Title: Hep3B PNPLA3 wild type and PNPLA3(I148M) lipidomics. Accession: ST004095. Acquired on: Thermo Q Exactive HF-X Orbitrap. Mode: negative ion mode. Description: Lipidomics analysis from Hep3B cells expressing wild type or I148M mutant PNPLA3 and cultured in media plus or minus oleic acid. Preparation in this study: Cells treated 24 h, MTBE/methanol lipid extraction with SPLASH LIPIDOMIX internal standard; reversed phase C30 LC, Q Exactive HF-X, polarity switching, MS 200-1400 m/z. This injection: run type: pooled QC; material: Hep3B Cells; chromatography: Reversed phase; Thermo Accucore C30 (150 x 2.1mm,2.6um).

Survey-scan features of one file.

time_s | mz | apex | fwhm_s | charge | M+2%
762 | 963.6287 | 2.3e5 | 8 | - | -
762 | 847.5846 | 1.9e5 | 13 | - | -
762 | 831.6680 | 3.2e5 | 10 | - | -
762 | 838.6300 | 2.8e5 | 10 | - | -
762 | 207.6534 | 2.8e5 | 16 | - | -
762 | 813.5946 | 2.6e5 | 9 | - | -
762 | 1685.1693 | 2.2e5 | 5 | - | -
762 | 582.5294 | 1.8e5 | 10 | - | -
763 | 716.1626 | 2.4e5 | 8 | - | -
763 | 798.6062 | 1.8e5 | 10 | - | -
764 | 786.5230 | 1.9e5 | 7 | - | -
765 | 830.1782 | 2.5e5 | 9 | - | -
765 | 846.4801 | 2.2e5 | 7 | - | -
765 | 722.1502 | 2.0e5 | 5 | - | -
765 | 710.9651 | 2.0e5 | 7 | - | -
765 | 1570.1033 | 1.8e5 | 9 | - | -
766 | 755.5437 | 2.7e5 | 15 | - | -
766 | 793.5831 | 2.6e5 | 3 | - | -
766 | 944.5732 | 1.7e5 | 7 | - | -
768 | 1030.8754 | 2.9e5 | 15 | - | -
768 | 281.2491 | 1.8e5 | 14 | - | -
768 | 793.6273 | 1.8e5 | 10 | - | -
769 | 1596.1205 | 2.4e5 | 8 | 1 | -
769 | 1640.1834 | 2.3e5 | 13 | 1 | -
769 | 860.5915 | 2.1e5 | 4 | - | -
769 | 1508.0680 | 2.6e5 | 6 | 1 | -
769 | 737.6677 | 2.0e5 | 9 | - | -
770 | 873.5000 | 3.1e5 | 7 | - | -
771 | 878.5129 | 2.5e5 | 10 | - | -
771 | 425.4003 | 1.3e5 | 5 | - | -
773 | 856.5273 | 3.6e5 | 9 | - | -
773 | 742.4155 | 3.4e5 | 7 | - | -
773 | 224.0274 | 3.2e5 | 5 | - | -
773 | 1244.2786 | 3.2e5 | 6 | - | -
773 | 1579.1500 | 3.0e5 | 14 | - | -
773 | 1241.2783 | 2.9e5 | 6 | 1 | -
773 | 826.5020 | 2.6e5 | 7 | - | -
773 | 297.0468 | 2.5e5 | 7 | - | -
774 | 862.5602 | 3.3e5 | 5 | - | -
774 | 922.5805 | 2.8e5 | 13 | - | -
774 | 582.5296 | 2.3e5 | 10 | - | -
774 | 225.0249 | 1.9e5 | 5 | - | -
774 | 240.0584 | 1.7e5 | 5 | - | -
774 | 467.4469 | 1.4e5 | 7 | - | -
775 | 1533.0762 | 2.9e5 | 4 | - | -
775 | 818.5950 | 2.5e5 | 6 | - | -
775 | 1485.0734 | 2.0e5 | 10 | - | -
775 | 649.5146 | 1.6e5 | 10 | - | -
776 | 1555.1420 | 3.3e5 | 11 | - | -
776 | 1044.8579 | 2.2e5 | 11 | - | -
777 | 760.3516 | 2.3e5 | 6 | - | -
778 | 829.5364 | 1.9e5 | 8 | - | -
779 | 902.5156 | 3.9e5 | 11 | 1 | -
779 | 1484.0695 | 3.0e5 | 10 | - | -
779 | 1562.1074 | 2.6e5 | 10 | - | -
779 | 916.5998 | 2.1e5 | 9 | - | -
780 | 303.2328 | 3.2e5 | 7 | - | -
780 | 473.2825 | 2.1e5 | 17 | - | -
781 | 850.5011 | 2.9e5 | 9 | 1 | -
781 | 664.5151 | 2.7e5 | 5 | - | -
781 | 1075.8858 | 1.9e5 | 7 | - | -
781 | 751.5410 | 1.7e5 | 6 | - | -
782 | 852.5769 | 1.3e5 | 11 | - | -
782 | 302.8273 | 1.0e5 | 6 | - | -
783 | 801.5648 | 2.6e5 | 10 | - | -
783 | 649.5141 | 1.7e5 | 24 | - | -
783 | 481.3323 | 1.7e5 | 28 | - | -
783 | 652.5134 | 1.5e5 | 5 | - | -
783 | 719.5339 | 1.4e5 | 5 | - | -
783 | 1616.1825 | 1.2e5 | 16 | - | -
783 | 482.3354 | 1.0e5 | 3 | - | -
783 | 786.5288 | 8.9e4 | 42 | - | -
784 | 826.5612 | 3.6e5 | 14 | 1 | -
784 | 1574.1349 | 7.7e4 | 12 | - | -
785 | 1327.8109 | 1.8e5 | 6 | 1 | -
785 | 866.5830 | 8.8e4 | 12 | - | -
786 | 704.5236 | 1.4e5 | 10 | - | -
786 | 878.5911 | 1.1e5 | 12 | - | -
786 | 830.6661 | 1.1e5 | 19 | - | -
786 | 961.5533 | 9.8e4 | 21 | - | -
786 | 904.5237 | 9.4e4 | 5 | - | -
786 | 923.5839 | 8.5e4 | 16 | - | -
786 | 468.4505 | 7.5e4 | 31 | - | -
786 | 207.6481 | 6.3e4 | 15 | - | -
787 | 1565.1571 | 8.9e4 | 13 | - | -
787 | 844.5400 | 7.8e4 | 8 | - | -
787 | 922.5118 | 7.1e4 | 4 | - | -
787 | 883.6149 | 6.3e4 | 9 | - | -
787 | 888.5396 | 4.4e4 | 3 | - | -
788 | 777.6112 | 3.3e5 | 11 | 1 | -
788 | 934.5351 | 1.0e5 | 19 | - | -
788 | 771.5733 | 2.3e5 | 27 | - | -
788 | 830.6853 | 1.5e5 | 20 | - | -
788 | 847.5841 | 7.9e4 | 19 | - | -
788 | 820.5637 | 7.7e4 | 12 | - | -
788 | 1045.8602 | 7.2e4 | 13 | - | -
788 | 650.5171 | 7.0e4 | 16 | - | -
788 | 455.4105 | 6.3e4 | 17 | - | -
788 | 804.1526 | 5.7e4 | 4 | - | -
788 | 918.5559 | 4.3e4 | 7 | - | -
789 | 803.5655 | 2.9e5 | 57 | - | -
789 | 874.5708 | 1.3e5 | 17 | - | -
789 | 1590.1683 | 1.3e5 | 17 | 1 | 65
789 | 1617.1861 | 1.1e5 | 12 | 1 | -
789 | 774.5329 | 6.5e4 | 7 | - | -
789 | 968.5716 | 5.8e4 | 6 | - | -
789 | 462.3229 | 4.5e4 | 16 | - | -
790 | 960.5511 | 1.5e5 | 21 | - | -
790 | 830.5002 | 1.5e5 | 22 | 1 | -
790 | 838.5982 | 9.5e4 | 12 | - | -
790 | 823.6587 | 7.2e4 | 16 | - | -
790 | 837.6146 | 7.0e4 | 16 | - | -
790 | 822.5658 | 5.6e4 | 17 | - | -
790 | 271.2280 | 5.1e4 | 19 | - | -
790 | 207.6532 | 4.9e4 | 17 | - | -
791 | 846.5484 | 7.6e4 | 22 | - | -
791 | 772.5762 | 7.2e4 | 20 | - | -
791 | 715.6131 | 6.4e4 | 15 | - | -
792 | 878.5140 | 3.5e5 | 10 | 1 | -
792 | 863.5668 | 3.2e5 | 5 | - | -
792 | 1379.8420 | 2.3e5 | 7 | 1 | 44
792 | 1502.1157 | 1.7e5 | 9 | 1 | 48
792 | 742.9176 | 1.1e5 | 6 | 1 | -
792 | 1030.8772 | 5.5e4 | 12 | - | -
792 | 945.5762 | 4.7e4 | 17 | - | -
792 | 924.5095 | 4.4e4 | 11 | - | -
793 | 872.4981 | 3.5e5 | 10 | 1 | 15
793 | 750.5435 | 1.9e5 | 8 | - | -
793 | 1486.0864 | 1.6e5 | 6 | 1 | 62
793 | 940.4861 | 1.2e5 | 10 | 1 | -
793 | 763.6053 | 1.1e5 | 23 | - | -
793 | 946.5017 | 1.1e5 | 10 | - | -
793 | 1596.1199 | 1.0e5 | 12 | 1 | -
793 | 1530.1367 | 1.0e5 | 9 | - | -
793 | 742.1823 | 9.8e4 | 5 | - | -
793 | 826.5015 | 9.5e4 | 9 | 1 | -
793 | 1532.0785 | 7.7e4 | 5 | 1 | -
793 | 242.1759 | 6.1e4 | 16 | - | -
793 | 894.4886 | 5.2e4 | 9 | - | -
793 | 645.1510 | 5.1e4 | 20 | - | -
793 | 898.5257 | 4.9e4 | 8 | - | -
793 | 311.2228 | 4.5e4 | 17 | - | -
793 | 484.4449 | 4.3e4 | 15 | - | -
794 | 900.5853 | 1.7e5 | 26 | - | -
794 | 940.5510 | 1.4e5 | 29 | - | -
794 | 295.2279 | 5.9e4 | 11 | - | -
794 | 733.5537 | 4.6e4 | 11 | - | -
794 | 854.5439 | 4.5e4 | 13 | - | -
795 | 760.5149 | 1.0e5 | 34 | 1 | -
795 | 748.4718 | 7.9e4 | 10 | - | -
795 | 736.6796 | 7.7e4 | 11 | - | -
795 | 944.5729 | 5.4e4 | 20 | - | -
795 | 239.0594 | 5.2e4 | 12 | - | -
795 | 737.6727 | 5.0e4 | 7 | - | -
795 | 1018.8393 | 4.5e4 | 9 | - | -
795 | 1516.1339 | 4.0e4 | 7 | - | -
795 | 749.4884 | 3.9e4 | 8 | - | -
795 | 794.6322 | 3.3e5 | 18 | 1 | -
795 | 801.5733 | 3.3e5 | 10 | - | -
795 | 853.6444 | 2.2e5 | 15 | - | -
795 | 1480.8900 | 1.9e5 | 7 | 1 | 39
795 | 440.4191 | 7.3e4 | 47 | - | -
795 | 947.5066 | 6.3e4 | 3 | - | -
795 | 825.6344 | 5.1e4 | 18 | - | -
795 | 1008.4730 | 5.0e4 | 10 | - | -
795 | 229.1442 | 4.6e4 | 12 | - | -
796 | 1192.7566 | 2.1e5 | 7 | 1 | 35
796 | 839.5636 | 1.8e5 | 10 | - | -
796 | 840.5750 | 1.6e5 | 16 | - | -
796 | 800.5611 | 8.9e4 | 11 | - | -
796 | 914.5526 | 7.1e4 | 18 | - | -
796 | 227.0923 | 5.3e4 | 16 | - | -
796 | 1014.4896 | 4.7e4 | 5 | - | -
796 | 968.5728 | 4.4e4 | 17 | - | -
796 | 1002.5211 | 4.3e4 | 13 | - | -
796 | 387.1027 | 4.2e4 | 13 | - | -
797 | 915.5987 | 2.7e5 | 6 | 1 | -
797 | 966.5663 | 2.1e5 | 27 | - | -
797 | 843.5943 | 1.2e5 | 19 | - | -
797 | 1008.5391 | 5.8e4 | 28 | - | -
798 | 1097.8610 | 1.2e5 | 19 | - | -
798 | 854.6444 | 1.1e5 | 12 | 1 | -
798 | 901.5855 | 7.9e4 | 6 | - | -
798 | 686.5739 | 5.2e4 | 5 | - | -
798 | 869.6096 | 4.9e4 | 16 | - | -
798 | 426.4035 | 4.4e4 | 18 | - | -
798 | 269.2124 | 4.2e4 | 46 | - | -
799 | 811.5807 | 9.3e4 | 14 | 1 | -
799 | 1025.5588 | 4.5e4 | 5 | - | -
800 | 957.5702 | 2.1e5 | 6 | 1 | 18
800 | 862.5980 | 1.6e5 | 17 | 1 | -
800 | 799.6108 | 1.4e5 | 21 | 1 | -
800 | 967.5694 | 1.1e5 | 27 | - | -
800 | 622.5417 | 7.0e4 | 6 | - | -
800 | 803.6278 | 5.7e4 | 17 | - | -
800 | 690.5307 | 5.3e4 | 6 | - | -
800 | 879.5941 | 4.1e4 | 13 | - | -
801 | 1028.5373 | 8.2e4 | 22 | 1 | -
801 | 239.0923 | 4.8e4 | 62 | - | -
801 | 211.0972 | 4.4e4 | 64 | - | -
